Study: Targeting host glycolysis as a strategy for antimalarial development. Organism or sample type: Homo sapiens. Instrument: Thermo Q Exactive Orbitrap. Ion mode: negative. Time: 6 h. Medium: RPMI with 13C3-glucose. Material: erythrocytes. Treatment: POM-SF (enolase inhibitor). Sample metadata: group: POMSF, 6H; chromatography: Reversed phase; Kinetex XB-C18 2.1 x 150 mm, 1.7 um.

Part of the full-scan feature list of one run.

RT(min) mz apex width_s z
1.22 277.051 2.8e5 3 -
1.22 384.956 2.7e5 9 -
1.22 299.098 2.6e5 5 -
1.22 190.042 2.3e5 2 -
1.22 214.048 2.2e5 3 -
1.22 444.912 2.1e5 9 -
1.22 420.250 2.0e5 3 -
1.22 386.953 2.0e5 9 -
1.22 442.915 1.8e5 13 -
1.22 167.019 1.6e5 3 -
1.22 353.008 1.6e5 9 -
1.22 356.972 1.5e5 3 -
1.22 428.937 1.5e5 7 -
1.22 134.046 1.4e5 3 -
1.22 426.940 1.4e5 7 -
1.22 136.039 1.4e5 18 -
1.22 314.725 1.3e5 6 -
1.22 518.844 1.3e5 6 -
1.22 284.974 1.2e5 3 -
1.22 206.016 1.2e5 2 -
1.22 258.764 1.2e5 6 -
1.22 303.984 1.1e5 3 -
1.22 182.045 1.1e5 2 -
1.22 502.870 1.1e5 10 -
1.22 458.889 8.9e4 6 -
1.22 516.847 8.8e4 5 -
1.22 256.767 8.6e4 8 -
1.22 446.909 8.3e4 9 -
1.22 304.743 8.3e4 9 -
1.22 320.717 7.2e4 5 -
1.22 168.988 7.1e4 5 -
1.22 332.696 6.8e4 5 -
1.22 504.868 6.6e4 6 -
1.22 119.945 6.3e4 12 -
1.22 486.896 6.3e4 5 -
1.22 162.055 6.2e4 4 -
1.22 372.976 5.9e4 8 -
1.22 520.841 5.8e4 8 -
1.22 334.694 5.6e4 5 -
1.22 430.935 5.4e4 9 -
